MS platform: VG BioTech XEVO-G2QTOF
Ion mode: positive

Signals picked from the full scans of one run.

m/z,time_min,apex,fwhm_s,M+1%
136.950,0.06,1.3e2,2,-
102.013,0.07,1.6e2,6,-
107.951,0.08,2.2e2,2,-
182.987,0.09,3.7e2,2,-
159.968,0.10,3.0e2,1,-
184.984,0.10,1.8e2,4,-
146.934,0.11,1.5e2,3,-
182.984,0.13,5.1e2,11,14
143.960,0.14,2.2e2,7,-
187.961,0.15,1.8e2,2,-
182.960,0.16,1.6e2,3,-
145.932,0.17,1.5e2,3,-
143.958,0.20,3.7e2,8,-
139.962,0.20,2.5e2,4,-
139.960,0.20,1.9e2,4,-
163.942,0.22,2.4e2,3,-
96.960,0.23,2.4e2,2,-
102.011,0.23,1.3e2,3,-
149.930,0.24,1.9e2,1,-
163.939,0.24,2.4e2,4,-
130.006,0.24,2.2e2,6,-
97.971,0.24,1.6e2,2,-
158.005,0.25,3.4e2,3,-
159.971,0.25,2.1e2,3,-
147.930,0.25,1.6e2,2,-
128.971,0.25,1.6e2,2,-
159.966,0.25,3.1e2,4,-
187.963,0.25,1.7e2,2,-
156.964,0.25,1.7e2,2,-
117.934,0.26,2.6e2,8,-
140.995,0.26,1.3e2,2,-
142.962,0.27,1.8e2,2,-
184.989,0.27,1.6e2,5,-
142.122,0.27,1.4e2,2,-
118.947,0.27,1.5e2,2,-
97.968,0.29,1.8e2,4,-
158.006,0.30,2.5e2,4,-
200.126,0.30,2.3e2,5,-
145.955,0.30,1.7e2,2,-
113.962,0.30,3.8e2,2,-
111.020,0.31,1.3e2,2,-
130.009,0.31,2.7e2,7,-
128.954,0.32,3.7e2,5,11
139.961,0.32,1.8e2,3,-
159.971,0.32,1.4e2,3,-
113.964,0.35,4.3e2,3,-
156.964,0.35,1.6e2,3,-
184.981,0.38,2.1e2,6,-
159.968,0.38,3.3e2,5,-
142.964,0.38,1.9e2,5,-
97.967,0.38,1.6e2,2,-
184.986,0.39,2.6e2,4,-
159.963,0.39,2.6e2,2,-
171.992,0.40,1.5e2,3,-
145.925,0.40,1.5e2,2,-
187.959,0.41,1.4e2,3,-
142.959,0.41,2.1e2,4,-
200.125,0.41,1.6e2,3,-
156.965,0.42,2.0e2,4,-
159.970,0.42,1.8e2,3,-
113.963,0.43,3.6e2,6,-
184.985,0.43,2.5e2,2,-
186.981,0.43,1.7e2,3,-
143.958,0.45,3.3e2,3,-
112.956,0.45,1.4e2,2,-
107.949,0.46,2.1e2,3,-
97.970,0.46,1.7e2,2,-
159.961,0.46,1.6e2,5,-
182.986,0.47,5.0e2,5,10
142.961,0.50,1.6e2,3,-
146.936,0.52,1.3e2,4,-
159.970,0.52,1.7e2,3,-
157.999,0.52,1.6e2,2,-
149.929,0.54,2.0e2,2,-
135.945,0.55,4.4e2,9,-
182.961,0.55,1.7e2,2,-
130.007,0.55,2.9e2,4,-
118.942,0.56,2.3e2,5,-
97.968,0.57,2.4e2,3,-
102.013,0.58,1.5e2,3,-
139.959,0.58,1.3e2,4,-
184.986,0.58,2.4e2,2,-
184.980,0.59,1.6e2,3,-
136.951,0.59,1.4e2,4,-
117.934,0.60,1.5e2,5,-
145.953,0.61,1.8e2,2,-
153.129,0.61,1.3e2,3,-
163.937,0.61,2.2e2,4,-
130.009,0.61,2.1e2,2,-
142.958,0.61,1.6e2,7,-
163.941,0.62,3.0e2,11,-
143.957,0.62,2.8e2,4,-
143.960,0.66,2.6e2,5,-
96.961,0.66,1.8e2,7,-
159.962,0.67,2.3e2,3,-
156.963,0.67,2.1e2,7,-
145.930,0.67,1.9e2,4,-
135.943,0.68,4.6e2,4,-
107.950,0.68,1.6e2,7,-
184.981,0.68,2.2e2,2,-
118.942,0.68,1.7e2,3,-
102.011,0.68,1.4e2,2,-
147.933,0.68,1.3e2,6,-
158.006,0.68,1.3e2,2,-
182.985,0.69,3.2e2,2,-
97.968,0.69,1.9e2,2,-
413.869,0.73,2.9e2,4,-
240.953,0.73,2.1e2,4,-
255.940,0.73,2.0e2,4,-
68.981,0.75,7.2e2,4,-
73.531,0.75,6.4e2,3,-
115.988,0.75,5.4e2,4,-
116.984,0.75,5.2e2,3,-
82.537,0.75,5.1e2,3,-
243.001,0.75,5.0e2,4,-
149.950,0.75,4.5e2,3,-
88.990,0.75,4.4e2,4,-
87.993,0.75,4.3e2,4,-
82.012,0.75,3.9e2,4,-
354.933,0.75,3.6e2,4,-
154.033,0.75,1.8e2,3,-
356.933,0.75,1.7e2,3,-
158.081,0.86,4.7e2,7,-
174.885,0.88,5.1e2,5,-
247.058,0.89,5.9e2,5,-
112.999,0.89,3.8e2,5,-
134.082,0.93,6.0e2,9,-
115.038,0.93,5.5e2,16,-
543.131,0.93,5.1e2,8,-
204.086,0.93,5.0e2,7,-
163.059,0.93,3.7e2,8,-
332.135,0.95,6.5e2,7,-
174.112,0.95,4.9e2,5,-
396.149,0.95,4.5e2,5,-
294.005,0.95,4.1e2,5,-
150.077,0.95,3.7e2,9,-
215.138,0.95,3.0e2,4,-
578.113,0.95,2.6e2,5,-
160.108,0.97,6.6e2,7,-
460.201,0.97,5.0e2,4,-
605.025,0.97,3.8e2,7,-
114.054,0.97,3.7e2,5,-
261.038,0.97,3.0e2,14,-
367.092,0.97,2.6e2,4,-
208.057,0.97,2.3e2,7,-
130.123,0.99,7.3e2,6,-
277.032,0.99,7.2e2,8,-
405.015,0.99,5.5e2,10,-
72.081,0.99,3.3e2,7,-
343.123,0.99,2.4e2,12,-
145.046,0.99,2.3e2,5,-
306.006,0.99,1.6e2,8,-
169.034,0.99,1.6e2,8,-
367.192,1.01,4.6e2,6,-
171.064,1.01,1.6e2,7,-
382.207,1.05,2.5e2,6,-
172.061,1.06,2.3e2,8,-
175.023,1.06,2.1e2,4,-
393.979,1.06,1.3e2,3,-
160.060,1.07,7.5e2,4,-
143.036,1.08,3.1e2,4,-
336.014,1.08,2.6e2,8,-
216.967,1.08,2.6e2,4,-
187.000,1.08,2.0e2,3,-
157.018,1.08,2.0e2,6,-
189.039,1.09,5.7e2,11,-
177.957,1.09,1.3e2,4,-
205.950,1.10,7.6e2,6,7
277.936,1.10,4.8e2,5,-
101.023,1.10,2.5e2,6,-
317.026,1.10,1.3e2,8,-
302.066,1.11,7.1e2,6,-
321.969,1.11,2.5e2,4,-
368.003,1.11,1.9e2,8,-
323.978,1.11,1.6e2,3,-
277.970,1.12,3.8e2,3,-
233.980,1.12,2.5e2,2,-
523.173,1.12,2.5e2,6,-
174.050,1.13,2.1e2,4,-
380.002,1.13,2.0e2,3,-
280.102,1.13,1.4e2,4,-
264.102,1.14,5.7e2,4,-
111.042,1.14,3.3e2,6,-
157.047,1.14,3.0e2,7,-
130.090,1.14,1.8e2,3,-
174.038,1.14,1.6e2,4,-
174.073,1.14,2.0e2,5,-
133.033,1.14,1.5e2,4,-
263.096,1.14,1.4e2,5,-
259.961,1.15,1.8e2,4,-
146.045,1.15,1.5e2,8,-
128.036,1.15,1.3e2,4,-
146.116,1.16,3.4e2,8,-
381.085,1.16,2.0e2,5,-
130.965,1.16,3.3e2,8,-
146.083,1.16,2.9e2,3,-
245.087,1.16,2.2e2,7,-
158.960,1.19,3.8e2,15,-
300.055,1.19,2.0e2,5,-
305.971,1.19,1.4e2,5,-
